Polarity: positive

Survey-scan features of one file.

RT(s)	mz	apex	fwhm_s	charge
235	401.166	1.4e1	4	-
236	615.161	4.9e1	5	-
236	625.158	2.3e1	6	-
236	628.169	1.4e1	2	-
236	630.145	1.0e1	4	-
236	333.554	1.0e1	4	-
237	447.110	3.1e1	4	-
237	787.223	4.2e1	4	-
238	640.280	5.6e1	4	-
238	113.967	4.3e1	5	-
238	128.960	2.9e1	4	-
238	177.062	1.9e1	4	-
238	423.165	2.6e1	4	-
239	158.970	3.7e1	8	-
239	111.023	2.2e1	11	-
239	130.971	2.0e1	7	-
239	102.097	1.9e1	14	-
240	158.012	1.4e1	5	-
241	442.139	4.5e1	2	-
241	207.143	4.0e1	3	-
241	227.171	2.7e1	4	-
241	574.310	1.0e1	5	-
242	263.145	2.6e1	4	-
242	128.954	2.3e1	4	-
242	403.249	1.4e1	6	-
243	618.074	5.1e1	3	-
243	619.079	4.6e1	3	-
243	587.150	5.0e1	4	-
243	665.087	4.0e1	4	-
243	1185.244	3.4e1	2	-
244	452.243	3.6e1	3	-
245	1297.219	2.3e1	2	-
245	925.209	2.5e1	3	-
245	478.575	1.4e1	4	-
246	475.295	1.5e1	5	-
246	1633.245	1.4e1	3	-
246	436.026	2.8e1	7	-
247	592.273	2.2e1	6	-
248	155.008	2.3e1	3	-
248	142.968	1.1e1	4	-
249	141.061	1.8e1	3	-
249	1183.240	5.5e1	3	-
249	587.142	5.0e1	5	-
249	1151.299	3.0e1	4	-
249	592.619	2.8e1	3	-
249	956.148	2.5e1	4	-
249	128.958	2.4e1	8	-
249	691.989	9.4e0	3	-
250	587.154	5.3e1	3	-
250	479.123	8.1e0	4	-
251	335.137	1.0e1	4	-
251	579.188	1.6e1	3	-
251	155.078	1.4e1	2	-
252	159.109	4.7e1	4	-
252	452.090	1.3e1	4	-
252	553.234	9.1e0	6	-
252	665.262	2.1e1	4	-
252	389.185	1.3e1	4	-
253	177.058	3.1e1	4	-
253	185.992	1.2e1	6	-
254	158.969	4.5e1	6	-
254	435.220	1.0e1	3	-
256	158.963	3.3e1	4	-
256	533.166	1.6e1	5	-
257	633.130	4.4e1	5	-
257	651.089	3.1e1	4	-
257	597.419	4.3e1	4	-
257	598.832	2.6e1	5	-
257	648.595	1.2e1	4	-
257	602.666	9.1e0	3	-
258	552.327	5.4e1	2	-
258	694.097	1.6e1	3	-
258	536.238	6.0e1	4	-
259	611.163	5.8e1	3	-
259	618.159	1.9e1	3	-
259	158.968	4.0e1	5	-
259	577.170	3.9e1	4	-
259	540.203	2.7e1	3	-
259	102.095	2.4e1	8	-
260	279.176	4.3e1	3	-
260	593.161	3.6e1	10	-
260	130.969	2.1e1	11	-
261	110.023	1.0e1	7	-
261	182.969	9.6e0	6	-
261	158.005	9.1e0	6	-
261	111.023	2.7e1	13	-
261	815.209	2.4e1	3	-
262	741.198	4.1e1	4	-
262	608.960	2.1e1	4	-
262	332.226	2.0e1	4	-
262	186.964	1.1e1	4	-
263	105.037	4.7e1	3	-
263	518.229	4.1e1	3	-
263	395.107	3.1e1	2	-
263	811.146	5.9e1	3	-
263	755.190	5.7e1	3	-
263	406.061	2.1e1	3	-
264	773.213	1.5e1	4	-
265	1303.288	4.3e1	4	-
265	801.195	5.6e1	4	-
265	373.257	4.0e1	2	-
265	464.125	3.5e1	3	-
265	1304.261	2.8e1	3	-
265	657.181	2.3e1	4	-
265	651.629	2.1e1	2	-
265	559.058	1.1e1	4	-
266	785.205	4.9e1	4	-
266	681.141	4.3e1	3	-
266	725.157	8.1e0	2	-
266	809.192	2.1e1	3	-
266	340.056	1.5e1	4	-
266	302.215	1.1e1	4	-
267	155.039	2.3e1	5	-
267	186.957	1.2e1	2	-
267	804.436	3.3e1	3	-
268	111.023	2.9e1	5	-
269	612.186	2.4e1	8	-
269	102.097	2.2e1	8	-
269	209.091	2.0e1	3	-
270	737.417	4.6e1	4	-
270	128.956	3.2e1	9	-
270	130.973	2.5e1	4	-
270	155.006	2.0e1	5	-
270	112.019	1.5e1	7	-
270	127.046	1.4e1	4	-
270	374.241	4.8e1	3	-
271	514.916	2.4e1	3	-
271	359.231	2.2e1	3	-
271	114.975	8.1e0	8	-
271	682.148	5.9e1	3	-
271	577.164	4.5e1	7	-
271	597.189	2.6e1	6	-
272	201.129	1.8e1	3	-
272	110.020	1.3e1	2	-
273	564.356	2.4e1	2	-
273	155.008	2.4e1	3	-
273	186.962	1.8e1	3	-
276	128.960	2.5e1	5	-
276	102.094	2.2e1	7	-
276	112.020	1.0e1	9	-
276	611.167	4.8e1	5	-
276	316.228	2.7e1	3	-
277	158.967	5.4e1	12	-
277	461.783	5.3e1	3	-
277	363.155	4.1e1	3	-
277	107.074	1.0e1	5	-
278	128.957	3.1e1	5	-
278	607.192	2.1e1	5	-
278	111.988	1.1e1	8	-
278	434.032	2.5e1	2	-
278	201.017	1.4e1	8	-
278	258.023	1.1e1	4	-
279	625.177	5.2e1	7	-
279	559.161	4.6e1	3	-
280	207.137	1.2e1	3	-
280	790.197	1.1e1	5	-
281	165.059	5.2e1	2	-
281	148.055	3.9e1	4	-
281	289.992	2.5e1	3	-
282	360.152	2.8e1	5	-
283	316.054	2.9e1	4	-
284	102.096	2.6e1	7	-
285	111.024	3.6e1	13	-
285	656.205	3.7e1	4	-
285	155.009	2.5e1	4	-
286	112.023	1.3e1	4	-
286	111.987	1.0e1	3	-
286	625.198	3.4e1	3	-
286	110.022	1.2e1	9	-
287	128.955	2.7e1	7	-
287	186.968	1.6e1	7	-
287	130.973	2.7e1	14	-
287	115.969	1.2e1	6	-
287	139.972	8.1e0	7	-
288	787.224	3.4e1	4	-
288	130.970	2.6e1	8	-
288	158.968	4.9e1	16	-
289	758.707	3.7e1	3	-
289	625.189	2.5e1	3	-
289	208.079	1.8e1	3	-
290	758.022	3.9e1	5	-
290	823.205	4.2e1	2	-
290	467.050	1.1e1	4	-
290	111.987	1.1e1	4	-
291	855.146	5.8e1	3	-
291	854.141	5.2e1	3	-
291	1601.462	4.5e1	3	-
291	800.217	4.2e1	5	-
291	799.198	2.8e1	2	-
292	1595.350	3.9e1	3	-
292	798.171	3.1e1	4	-
293	1543.418	3.1e1	3	-
293	787.229	1.9e1	5	-
293	1597.394	9.1e0	4	-
293	648.090	2.6e1	4	1
293	414.076	1.8e1	4	-
294	826.137	3.3e1	5	-
294	102.096	2.7e1	21	-
294	788.220	1.1e1	2	-
294	523.146	9.1e0	3	-
294	626.301	3.0e1	5	-
295	249.079	8.1e0	3	-
295	851.275	4.2e1	4	-
296	706.341	1.5e1	3	-
296	712.259	2.9e1	3	-
297	514.175	1.0e1	5	-
297	579.171	4.6e1	6	-
297	219.104	2.2e1	3	-
297	115.972	9.9e0	3	-
297	195.079	9.1e0	6	-
298	581.165	4.8e1	3	-
298	624.287	2.0e1	5	-
298	114.972	1.1e1	4	-
298	607.187	9.1e0	4	-
298	625.169	2.6e1	6	-
298	100.512	9.1e0	10	-
299	110.020	1.0e1	5	-
299	347.085	5.1e1	3	-
300	624.296	3.1e1	5	-
300	690.206	2.3e1	4	-
300	757.211	1.5e1	7	-
300	155.001	2.4e1	6	-
301	565.157	2.9e1	2	-
301	569.830	5.3e1	4	-
301	673.217	1.6e1	3	-
301	511.251	1.5e1	3	-
302	819.422	1.5e1	4	-
302	702.170	1.5e1	3	-
302	237.120	2.9e1	3	-
302	624.270	2.4e1	5	-
303	610.205	4.9e1	3	-
303	111.985	1.0e1	5	-
304	185.990	1.2e1	5	-
304	589.197	4.2e1	4	-
305	100.514	9.1e0	7	-
306	425.205	3.0e1	3	-
306	470.277	2.8e1	3	-
306	598.266	1.3e1	3	-
307	627.201	5.6e1	4	-
307	130.972	3.3e1	11	-
307	838.403	1.8e1	3	-
307	103.043	1.2e1	3	-
307	442.243	5.2e1	4	-
308	570.191	3.6e1	3	-
308	358.280	2.9e1	4	-
308	553.256	2.5e1	3	-
308	191.146	1.1e1	5	-
309	159.974	8.1e0	7	-
310	393.217	4.3e1	5	-
310	588.330	4.5e1	3	-
312	100.509	1.1e1	6	-
312	130.967	2.2e1	4	-
313	182.987	1.7e1	4	-
314	452.018	1.9e1	3	-
314	115.970	1.2e1	8	-
314	401.175	4.9e1	6	-
314	550.246	1.9e1	6	-
314	817.234	1.4e1	3	-
314	307.093	1.1e1	6	-
314	581.166	8.1e0	4	-
315	186.964	1.6e1	3	-
315	538.249	1.2e1	3	-
315	659.301	1.0e1	4	-
316	102.097	2.6e1	8	-
316	100.513	1.1e1	5	-
316	130.972	2.6e1	5	-
316	831.208	2.4e1	3	-
317	633.092	3.0e1	4	-
317	508.135	2.1e1	3	-
317	634.083	1.0e1	4	-
318	495.815	3.1e1	3	-
318	1007.236	2.4e1	5	-
318	332.096	2.3e1	4	-
318	898.143	1.5e1	5	-
318	525.134	5.4e1	4	-
318	757.203	4.5e1	5	-
318	1041.194	3.3e1	3	-
318	1530.310	3.2e1	4	-
318	509.148	1.9e1	9	-
318	541.120	1.7e1	5	-
318	1033.295	1.6e1	3	-
319	592.073	3.5e1	4	-
319	1321.317	2.6e1	3	-
320	102.094	1.8e1	6	-
320	209.090	9.8e0	5	-
320	351.078	5.4e1	5	-
320	158.965	4.2e1	3	-
320	801.213	2.8e1	3	1
321	201.019	1.3e1	4	-
321	783.139	1.0e1	4	-
321	191.150	5.8e1	4	-
321	130.976	2.2e1	3	-
321	424.131	2.0e1	3	-
322	195.147	5.0e1	4	-
322	416.267	2.5e1	5	-
322	158.009	9.5e0	5	-
323	155.005	2.6e1	10	-
323	816.218	1.6e1	3	-
324	835.274	5.8e1	3	-
324	520.240	3.5e1	7	1
324	110.024	1.4e1	25	-
324	111.983	1.2e1	4	-
324	365.214	1.0e1	3	-
324	491.203	9.4e0	4	-
324	113.971	4.8e1	10	-
324	115.972	1.2e1	3	-
325	684.201	1.4e1	3	-
325	100.513	1.0e1	4	-
326	465.242	1.7e1	6	-
327	720.226	4.5e1	3	-
327	776.276	1.4e1	5	-
328	113.969	5.3e1	53	-
329	128.957	3.5e1	11	-
329	110.018	1.2e1	5	-
329	115.972	1.2e1	6	-
330	155.003	2.5e1	7	-
330	179.146	1.9e1	3	-
330	546.064	1.6e1	3	-
331	847.212	1.2e1	5	-
332	671.214	5.2e1	5	-
332	771.223	5.2e1	6	-
332	963.290	2.0e1	4	-
332	1229.341	1.4e1	3	-
332	491.128	4.0e1	6	-
333	716.202	1.9e1	3	-
333	823.260	1.7e1	6	-
335	497.203	3.1e1	3	-
335	666.215	1.4e1	4	-
335	271.204	1.3e1	4	-
335	855.174	8.4e0	4	-
336	182.989	1.2e1	4	-
337	796.302	1.0e1	3	-
337	746.216	9.1e0	5	-
337	102.098	1.9e1	5	-
337	827.357	1.0e1	4	-
337	211.095	1.0e1	5	-
338	468.245	4.5e1	3	-
338	158.002	1.0e1	5	-
338	641.196	8.1e0	4	-
338	721.236	2.7e1	3	-
339	564.304	2.0e1	3	-
339	745.218	1.7e1	2	-
339	209.089	1.3e1	3	-
340	128.956	3.8e1	7	-
340	766.311	2.8e1	4	-
340	826.346	8.1e0	2	-
340	130.972	2.9e1	19	-
340	437.169	2.4e1	4	-
340	787.246	1.6e1	4	-
340	100.514	1.2e1	3	-
340	800.199	1.0e1	4	-
342	128.960	3.2e1	8	-
342	741.217	3.1e1	3	-
342	493.143	5.4e1	5	-
342	186.967	2.7e1	6	-
342	110.024	1.7e1	8	-
343	768.329	2.4e1	4	-
344	773.254	3.0e1	4	-
344	201.009	1.8e1	8	-
345	112.019	2.0e1	15	-
345	143.970	8.1e0	7	-
346	413.050	4.7e1	4	-
346	100.515	1.1e1	6	-
347	158.970	5.8e1	6	-
347	158.010	1.5e1	4	-
347	773.239	1.1e1	7	-
349	155.001	4.1e1	7	-
349	1050.928	1.9e1	5	-
349	927.588	1.0e1	5	-
350	219.110	3.9e1	3	-
350	468.253	3.0e1	5	-
350	719.227	2.1e1	4	-
350	986.491	1.4e1	5	-
352	100.510	1.1e1	8	-
353	329.994	4.6e1	4	-
353	102.093	2.4e1	18	-
353	1548.683	2.3e1	5	-
353	232.986	1.3e1	3	-
354	1479.229	1.1e1	3	-
354	121.033	3.1e1	4	-
355	1466.651	2.0e1	4	-
355	158.007	9.1e0	4	-
356	689.219	4.8e1	5	-
356	358.154	4.6e1	4	-
356	515.261	4.5e1	5	-
356	1027.312	2.0e1	4	-
356	717.229	1.7e1	5	-
356	110.022	1.6e1	3	-
356	311.134	2.6e1	4	-
356	660.202	1.4e1	4	-
357	493.136	1.6e1	3	-
358	130.972	3.3e1	8	-
358	743.171	1.3e1	5	-
359	745.201	2.4e1	4	-
359	741.222	2.1e1	4	-
360	155.005	3.2e1	15	-
360	687.198	2.9e1	4	-
360	115.969	1.4e1	6	-
362	186.971	2.6e1	4	-
362	631.175	4.2e1	5	-
